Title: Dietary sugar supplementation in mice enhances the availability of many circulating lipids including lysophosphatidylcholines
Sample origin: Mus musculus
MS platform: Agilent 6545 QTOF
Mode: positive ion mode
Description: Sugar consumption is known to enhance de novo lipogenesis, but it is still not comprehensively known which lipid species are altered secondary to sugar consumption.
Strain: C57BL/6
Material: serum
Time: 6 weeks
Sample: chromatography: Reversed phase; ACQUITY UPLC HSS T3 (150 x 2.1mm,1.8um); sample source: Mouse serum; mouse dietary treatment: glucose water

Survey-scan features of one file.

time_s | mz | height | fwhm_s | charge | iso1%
189 | 371.3 | 4.1e2 | 5 | - | -
190 | 372.3 | 7.2e2 | 7 | - | -
190 | 981.6 | 5.6e2 | 10 | - | -
190 | 251.2 | 4.1e2 | 3 | - | -
190 | 1342.7 | 3.1e2 | 4 | - | -
190 | 537.4 | 1.6e3 | 8 | - | -
190 | 640.4 | 1.0e3 | 8 | 1 | 37
190 | 528.4 | 3.1e2 | 3 | - | -
190 | 616.5 | 3.0e2 | 3 | - | -
191 | 515.4 | 1.4e3 | 10 | - | -
191 | 1012.7 | 5.1e2 | 8 | - | -
191 | 529.4 | 3.4e2 | 17 | - | -
191 | 499.3 | 8.3e2 | 10 | - | -
191 | 537.9 | 8.0e2 | 10 | - | -
191 | 484.4 | 2.5e2 | 2 | - | -
192 | 936.6 | 8.5e2 | 12 | - | -
192 | 515.9 | 8.3e2 | 6 | - | -
192 | 980.6 | 7.0e2 | 11 | - | -
192 | 242.9 | 5.1e2 | 10 | - | -
192 | 387.2 | 3.4e2 | 11 | - | -
192 | 331.2 | 3.1e2 | 4 | - | -
193 | 567.4 | 6.8e2 | 7 | - | -
193 | 748.8 | 1.2e3 | 16 | - | -
194 | 493.9 | 7.8e2 | 9 | - | -
194 | 493.4 | 1.2e3 | 10 | - | -
194 | 924.8 | 1.0e3 | 100 | - | -
194 | 268.3 | 4.4e2 | 8 | - | -
195 | 946.8 | 8.4e2 | 136 | - | -
195 | 937.6 | 5.1e2 | 12 | - | -
195 | 471.3 | 1.0e3 | 11 | - | -
196 | 477.3 | 4.9e2 | 14 | - | -
196 | 881.6 | 3.9e2 | 8 | - | -
196 | 925.7 | 2.7e2 | 3 | - | -
196 | 568.4 | 2.6e2 | 3 | - | -
197 | 892.5 | 1.0e3 | 12 | - | -
198 | 329.3 | 6.0e2 | 8 | - | -
198 | 471.8 | 5.4e2 | 11 | - | -
198 | 449.8 | 5.3e2 | 10 | - | -
198 | 592.3 | 3.9e2 | 8 | - | -
199 | 449.3 | 8.3e2 | 10 | - | -
199 | 893.5 | 6.2e2 | 13 | - | -
200 | 848.5 | 1.2e3 | 11 | 1 | 53
200 | 748.8 | 1.2e3 | 28 | - | -
200 | 880.6 | 7.5e2 | 10 | - | -
200 | 804.5 | 1.1e3 | 12 | - | -
200 | 256.3 | 7.1e2 | 7 | - | -
200 | 287.3 | 3.8e2 | 7 | - | -
200 | 390.9 | 3.1e2 | 3 | - | -
200 | 1254.7 | 2.8e2 | 4 | - | -
201 | 836.6 | 1.1e3 | 9 | 1 | 43
201 | 726.8 | 1.2e3 | 168 | - | -
201 | 588.8 | 3.2e2 | 8 | - | -
201 | 543.3 | 3.0e2 | 4 | - | -
201 | 1342.7 | 3.0e2 | 2 | - | -
202 | 440.9 | 4.9e2 | 17 | - | -
202 | 286.3 | 1.7e3 | 8 | - | -
202 | 792.6 | 1.1e3 | 11 | - | -
202 | 258.3 | 4.5e2 | 9 | - | -
203 | 427.3 | 5.5e2 | 11 | - | -
203 | 704.9 | 5.4e2 | 134 | - | -
203 | 284.3 | 6.5e2 | 8 | - | -
203 | 805.5 | 5.6e2 | 12 | - | -
203 | 253.2 | 3.9e2 | 6 | - | -
204 | 792.8 | 5.4e2 | 22 | - | -
204 | 793.6 | 5.2e2 | 10 | - | -
205 | 761.5 | 4.8e2 | 14 | - | -
206 | 536.3 | 3.2e2 | 7 | - | -
207 | 300.3 | 3.7e2 | 8 | - | -
207 | 390.9 | 3.6e2 | 9 | - | -
207 | 790.6 | 2.9e2 | 6 | - | -
208 | 760.5 | 1.1e3 | 11 | - | -
208 | 535.3 | 7.3e2 | 6 | - | -
208 | 535.8 | 3.9e2 | 8 | - | -
208 | 470.3 | 3.5e2 | 5 | - | -
208 | 540.4 | 3.0e2 | 4 | - | -
208 | 398.3 | 1.2e3 | 10 | - | -
209 | 313.1 | 3.3e2 | 4 | - | -
209 | 386.2 | 3.2e2 | 4 | - | -
209 | 456.3 | 4.1e2 | 7 | - | -
210 | 717.4 | 3.7e2 | 9 | - | -
210 | 588.8 | 3.1e2 | 4 | - | -
210 | 1452.7 | 2.6e2 | 6 | - | -
211 | 399.3 | 3.5e2 | 6 | - | -
211 | 1496.6 | 3.9e2 | 8 | - | -
212 | 716.4 | 1.0e3 | 10 | - | -
212 | 672.4 | 6.1e2 | 14 | - | -
212 | 528.4 | 3.2e2 | 5 | - | -
212 | 705.5 | 6.9e2 | 10 | - | -
213 | 412.9 | 4.0e2 | 7 | - | -
213 | 673.4 | 2.9e2 | 4 | - | -
214 | 283.2 | 5.0e2 | 6 | - | -
215 | 848.5 | 2.9e2 | 3 | - | -
216 | 516.4 | 4.9e2 | 3 | - | -
217 | 512.3 | 6.6e2 | 7 | - | -
217 | 253.2 | 7.6e2 | 11 | - | -
217 | 572.4 | 5.6e2 | 9 | - | -
218 | 515.4 | 1.4e3 | 19 | - | -
218 | 628.4 | 5.0e2 | 13 | - | -
218 | 296.3 | 1.1e3 | 9 | - | -
218 | 766.3 | 6.9e2 | 8 | 1 | 48
